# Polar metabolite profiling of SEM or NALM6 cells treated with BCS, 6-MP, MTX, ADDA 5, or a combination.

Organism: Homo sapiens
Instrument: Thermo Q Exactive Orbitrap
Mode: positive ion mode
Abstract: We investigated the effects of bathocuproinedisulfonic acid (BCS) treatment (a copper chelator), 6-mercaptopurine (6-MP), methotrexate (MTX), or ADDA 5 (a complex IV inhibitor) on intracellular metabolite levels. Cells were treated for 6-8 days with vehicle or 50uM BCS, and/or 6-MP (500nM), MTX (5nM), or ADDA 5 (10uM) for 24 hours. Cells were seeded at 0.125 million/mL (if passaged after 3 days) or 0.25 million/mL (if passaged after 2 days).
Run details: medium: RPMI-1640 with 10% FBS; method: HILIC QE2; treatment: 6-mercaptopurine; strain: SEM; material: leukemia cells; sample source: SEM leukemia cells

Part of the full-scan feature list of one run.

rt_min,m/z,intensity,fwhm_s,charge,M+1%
0.07,144.982,3.6e5,8,-,-
0.09,99.055,9.7e5,7,-,-
0.12,154.050,2.3e5,141,-,-
0.17,136.039,7.6e5,113,1,10
0.17,130.050,2.3e5,26,-,-
0.19,97.076,1.7e6,12,-,-
0.19,76.039,1.4e6,9,-,-
0.19,101.035,1.4e6,7,-,-
0.19,115.050,1.1e6,7,-,-
0.19,107.060,9.8e5,9,-,-
0.19,74.060,9.6e5,10,-,-
0.19,124.051,7.8e5,12,-,-
0.19,96.068,2.9e5,7,-,-
0.19,86.073,2.3e5,13,-,-
0.22,161.082,1.6e6,86,-,-
0.22,120.044,8.9e5,53,-,-
0.22,100.087,7.3e5,7,-,-
0.22,158.092,5.8e5,12,-,-
0.22,199.119,4.0e5,15,-,-
0.22,152.118,3.8e5,20,-,-
0.22,195.088,3.3e5,14,-,-
0.22,135.080,3.0e5,9,-,-
0.22,229.119,3.0e5,17,-,-
0.22,245.151,2.6e5,7,-,-
0.22,205.108,2.4e5,10,-,-
0.22,192.088,2.3e5,15,-,-
0.22,245.114,2.0e5,6,-,-
0.22,207.135,1.8e5,12,-,-
0.22,185.140,1.8e5,18,-,-
0.24,231.135,6.1e5,14,-,-
0.24,233.151,4.1e5,7,-,-
0.24,179.129,3.9e5,7,-,-
0.24,210.135,3.9e5,9,-,-
0.24,191.129,2.9e5,12,-,-
0.24,247.166,1.9e5,8,-,-
0.24,232.119,1.8e5,14,-,-
0.24,208.156,1.7e5,35,-,-
0.24,288.156,1.7e5,8,-,-
0.24,251.161,1.6e5,9,-,-
0.34,202.109,1.4e6,35,-,-
0.34,243.135,3.6e5,15,-,-
0.39,124.051,6.6e5,9,-,-
0.39,124.071,1.6e5,42,-,-
0.42,99.079,1.7e6,9,-,-
0.42,112.051,1.2e6,6,-,-
0.42,72.068,7.5e5,14,-,-
0.42,115.050,7.1e5,6,-,-
0.42,99.068,5.7e5,5,-,-
0.42,108.068,1.9e5,27,-,-
0.44,86.084,3.4e5,5,-,-
0.47,74.096,9.0e5,9,-,-
0.52,281.140,1.7e5,15,-,-
0.54,124.091,1.5e6,39,1,16
0.54,107.060,1.5e6,17,-,-
0.54,112.051,1.4e6,9,-,-
0.54,101.035,1.2e6,17,-,-
0.54,98.047,7.8e5,9,-,-
0.54,99.068,5.8e5,9,-,-
0.54,96.068,5.0e5,17,-,-
0.54,98.074,4.1e5,15,-,-
0.54,98.068,4.0e5,14,-,-
0.54,108.056,4.0e5,11,-,-
0.54,84.064,3.4e5,9,-,-
0.54,105.045,2.7e5,8,-,-
0.54,174.090,1.9e5,50,-,-
0.57,124.051,7.1e5,15,-,-
0.62,124.083,1.4e6,21,-,-
0.62,136.087,1.4e6,8,-,-
0.62,253.104,5.7e5,26,-,-
0.62,721.505,4.4e5,12,1,49
0.62,663.452,3.5e5,26,1,40
0.62,144.175,2.2e5,29,-,-
0.62,352.320,2.0e5,29,-,-
0.62,444.379,1.8e5,23,-,-
0.69,237.196,3.7e5,53,-,-
0.72,154.990,5.6e5,18,-,-
0.74,73.076,5.5e5,16,-,-
0.74,131.082,4.1e5,10,-,-
0.74,209.103,3.3e5,10,-,-
0.74,171.088,3.1e5,12,-,-
0.74,133.061,2.1e5,10,-,-
0.74,186.087,2.0e5,21,-,-
0.74,240.109,2.0e5,10,-,-
0.74,194.092,1.9e5,7,-,-
0.74,199.083,1.6e5,17,-,-
0.77,76.039,1.2e6,7,-,-
0.77,172.072,3.5e5,21,-,-
0.77,100.051,3.1e5,18,-,-
0.77,129.066,2.8e5,10,-,-
0.77,152.034,2.4e5,38,-,-
0.77,153.066,1.6e5,12,-,-
0.77,132.077,1.5e5,13,-,-
0.79,107.060,1.7e6,7,-,-
0.79,138.066,1.7e6,21,-,-
0.79,82.053,1.6e6,7,-,-
0.79,101.035,1.6e6,5,-,-
0.79,113.071,1.5e6,9,-,-
0.79,115.050,1.5e6,6,-,-
0.79,139.074,1.4e6,15,-,-
0.79,119.082,1.3e6,12,-,-
